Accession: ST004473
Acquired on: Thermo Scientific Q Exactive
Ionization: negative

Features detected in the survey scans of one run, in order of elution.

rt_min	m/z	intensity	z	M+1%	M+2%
15.95	94.951	8.4e4	-	-	-
15.95	130.040	5.2e4	-	-	-
15.97	161.914	7.7e4	-	-	-
15.97	114.936	7.2e4	-	-	-
15.99	98.972	9.1e4	-	-	-
15.99	223.138	3.9e4	-	-	-
16.00	97.000	1.4e5	-	-	-
16.00	133.014	1.1e5	-	-	-
16.00	200.955	5.5e4	-	-	-
16.01	260.976	1.0e5	-	-	-
16.01	260.892	4.8e4	-	-	-
16.02	222.135	4.0e5	-	-	-
16.02	116.035	5.6e4	-	-	-
16.03	121.014	4.5e4	-	-	-
16.05	141.071	6.8e4	-	-	-
16.06	88.988	7.6e4	-	-	-
16.07	96.939	1.9e5	-	-	-
16.08	130.040	5.0e4	-	-	-
16.09	116.035	5.5e4	-	-	-
16.13	181.947	7.8e4	-	-	-
16.13	94.951	6.5e4	-	-	-
16.13	78.936	5.9e4	-	-	-
16.14	78.981	7.4e4	-	-	-
16.14	130.135	5.1e4	-	-	-
16.15	97.000	2.2e5	-	-	-
16.15	298.932	6.8e4	-	-	-
16.16	238.911	4.5e4	-	-	-
16.16	254.959	3.9e4	-	-	-
16.18	130.040	4.9e4	-	-	-
16.18	122.025	4.5e4	-	-	-
16.19	159.965	1.4e5	-	-	-
16.19	336.888	1.1e5	-	-	-
16.21	140.964	6.3e4	-	-	-
16.22	96.939	2.5e5	-	-	-
16.23	314.906	1.6e5	-	-	-
16.23	396.854	4.9e4	-	-	-
16.23	434.865	4.5e4	-	-	-
16.24	216.929	4.3e5	-	-	-
16.25	124.040	3.6e4	-	-	-
16.26	122.025	4.6e4	-	-	-
16.26	96.985	4.6e4	-	-	-
16.27	96.939	2.7e5	-	-	-
16.27	178.884	1.3e5	-	-	-
16.27	78.936	8.7e4	-	-	-
16.28	94.951	9.1e4	-	-	-
16.32	292.924	1.0e5	-	-	-
16.33	98.974	1.5e5	-	-	-
16.35	198.918	1.1e5	-	-	-
16.35	80.963	5.1e4	-	-	-
16.36	78.981	8.6e4	-	-	-
16.36	141.070	5.9e4	-	-	-
16.36	130.135	4.6e4	-	-	-
16.36	138.971	4.3e4	-	-	-
16.37	156.999	1.1e5	-	-	-
16.37	454.839	4.8e4	-	-	-
16.38	176.936	3.5e5	-	-	-
16.39	314.881	2.3e5	-	-	-
16.39	236.903	2.1e5	-	-	-
16.39	276.895	9.4e4	-	-	-
16.39	121.031	5.6e4	-	-	-
16.40	356.862	7.9e4	-	-	-
16.40	412.883	5.5e4	-	-	-
16.40	158.925	5.0e4	-	-	-
16.41	334.880	8.3e4	-	-	-
16.41	278.950	4.7e4	-	-	-
16.41	296.870	4.2e4	-	-	-
16.42	374.847	4.1e4	-	-	-
16.42	332.891	4.0e4	-	-	-
16.43	197.895	1.3e5	-	-	-
16.45	272.924	4.2e4	-	-	-
16.46	358.887	5.7e4	-	-	-
16.46	122.025	4.1e4	-	-	-
16.46	278.921	4.1e4	-	-	-
16.48	175.946	6.6e4	-	-	-
16.48	194.937	6.2e4	-	-	-
16.48	116.035	5.7e4	-	-	-
16.48	280.910	3.7e4	-	-	-
16.49	270.926	5.4e4	-	-	-
16.49	235.913	4.4e4	-	-	-
16.50	97.000	2.5e5	-	-	-
16.51	95.010	1.1e5	-	-	-
16.51	155.063	4.5e4	-	-	-
16.51	246.950	3.8e4	-	-	-
16.52	274.873	3.7e5	-	-	-
16.52	174.937	7.1e4	-	-	-
16.52	275.872	6.0e4	-	-	-
16.53	198.983	8.2e4	-	-	-
16.53	121.031	6.6e4	-	-	-
16.53	98.956	5.5e4	-	-	-
16.53	258.950	3.7e4	-	-	-
16.54	116.035	5.9e4	-	-	-
16.54	140.964	5.1e4	-	-	-
16.54	154.941	3.9e4	-	-	-
16.54	130.041	3.8e4	-	-	-
16.55	111.009	6.3e4	-	-	-
16.55	176.944	4.7e4	-	-	-
16.56	95.010	1.0e5	-	-	-
16.56	78.981	7.7e4	-	-	-
16.56	196.910	5.4e4	-	-	-
16.56	155.064	4.4e4	-	-	-
